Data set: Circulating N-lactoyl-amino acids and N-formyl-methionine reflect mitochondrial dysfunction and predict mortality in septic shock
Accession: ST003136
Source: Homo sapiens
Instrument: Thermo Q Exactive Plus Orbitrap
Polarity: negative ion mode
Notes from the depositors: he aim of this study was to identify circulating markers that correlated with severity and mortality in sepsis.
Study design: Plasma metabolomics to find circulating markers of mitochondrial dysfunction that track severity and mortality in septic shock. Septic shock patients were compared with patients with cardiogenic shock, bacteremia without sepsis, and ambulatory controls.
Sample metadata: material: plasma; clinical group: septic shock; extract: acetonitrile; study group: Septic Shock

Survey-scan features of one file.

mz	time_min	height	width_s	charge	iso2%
394.136	5.08	1.4e6	9	1	-
132.030	5.10	8.7e7	6	1	1
301.114	5.10	7.7e6	5	1	-
314.110	5.10	5.8e6	6	1	-
305.119	5.10	3.4e6	5	-	-
175.025	5.10	3.2e6	17	1	-
299.098	5.10	2.8e6	5	1	-
375.141	5.10	2.7e6	10	1	5
90.019	5.10	2.4e6	7	-	-
369.121	5.10	2.3e6	10	1	7
344.655	5.10	1.6e6	7	2	-
327.141	5.10	1.4e6	5	-	-
145.062	5.10	1.2e6	6	-	-
89.025	5.12	3.1e7	7	-	-
313.126	5.12	5.4e6	5	1	-
448.219	5.12	4.5e6	5	1	-
131.035	5.12	3.2e6	7	1	-
216.099	5.12	2.9e6	6	-	-
196.073	5.12	2.8e6	6	-	-
331.125	5.12	2.3e6	5	1	-
92.035	5.14	3.1e7	5	-	-
155.046	5.14	1.2e7	9	1	1
71.014	5.14	1.2e7	7	1	5
114.020	5.14	9.5e6	9	1	-
317.109	5.14	5.6e6	6	1	5
131.046	5.14	4.3e6	7	1	20
88.041	5.14	3.4e6	6	-	-
135.030	5.16	4.0e8	8	1	1
149.046	5.16	8.6e7	9	1	1
74.024	5.16	1.7e7	10	-	-
173.057	5.16	6.7e6	8	1	-
75.009	5.16	4.6e6	9	-	-
317.130	5.16	3.8e6	6	-	-
452.223	5.16	3.7e6	7	1	-
446.203	5.16	3.4e6	7	1	-
311.110	5.16	3.2e6	6	1	6
321.114	5.16	3.1e6	7	1	-
315.094	5.16	2.8e6	8	1	-
117.019	5.16	2.1e6	7	-	-
185.076	5.18	5.9e7	10	-	-
118.041	5.18	2.0e7	10	-	-
74.024	5.18	1.6e7	8	-	-
105.038	5.18	1.3e7	10	-	-
167.066	5.18	1.3e7	12	-	-
161.046	5.18	1.3e7	12	1	-
101.025	5.18	1.2e7	13	1	3
123.048	5.18	1.2e7	10	-	-
143.035	5.18	8.5e6	10	1	-
245.097	5.18	7.8e6	12	1	-
239.077	5.18	6.6e6	12	1	3
87.009	5.18	5.5e6	10	1	2
245.078	5.18	4.9e6	6	1	-
184.073	5.18	3.6e6	10	-	-
136.052	5.18	3.6e6	10	-	-
90.019	5.18	3.6e6	6	-	-
85.030	5.18	3.0e6	13	-	-
222.062	5.18	2.5e6	12	1	-
154.062	5.18	2.2e6	9	-	-
72.993	5.18	2.0e6	14	-	-
365.140	5.18	1.8e6	7	-	-
95.014	5.18	1.5e6	12	-	-
100.031	5.18	1.5e6	10	-	-
202.120	5.18	1.2e6	7	-	-
221.053	5.20	5.1e7	14	-	-
215.033	5.20	4.5e7	13	1	32
92.035	5.20	3.2e7	5	-	-
89.025	5.20	3.1e7	7	1	3
223.050	5.20	1.7e7	13	-	-
373.126	5.20	4.9e6	7	1	-
228.082	5.20	3.0e6	12	-	-
379.146	5.20	2.4e6	7	-	-
324.073	5.20	2.4e6	5	1	-
367.105	5.20	2.0e6	10	1	-
102.056	5.20	1.8e6	3	1	10
159.066	5.20	1.8e6	7	1	-
135.081	5.20	1.3e6	6	-	-
453.177	5.20	1.3e6	6	1	-
372.130	5.20	1.2e6	7	-	-
113.025	5.22	2.0e7	5	1	-
117.031	5.22	1.3e6	5	-	-
179.056	5.24	8.4e7	10	1	-
102.056	5.24	2.7e6	5	1	-
319.067	5.24	1.8e6	6	1	-
275.054	5.24	1.1e6	5	-	-
278.071	5.26	2.2e6	5	1	-
256.991	5.26	1.8e6	5	-	-
167.021	5.28	1.2e8	6	1	1
335.050	5.28	4.7e7	6	1	1
165.041	5.28	9.7e6	5	1	2
165.006	5.28	6.3e6	6	1	13
166.013	5.28	4.9e6	6	1	-
347.085	5.28	3.1e6	6	-	-
303.059	5.28	2.4e6	8	-	-
315.042	5.28	2.2e6	8	1	-
183.016	5.28	2.0e6	5	-	-
168.018	5.28	1.7e6	8	-	-
329.100	5.28	1.3e6	11	1	-
154.966	5.28	1.1e6	4	-	-
357.032	5.30	3.4e6	7	1	-
209.067	5.30	1.1e6	7	1	-
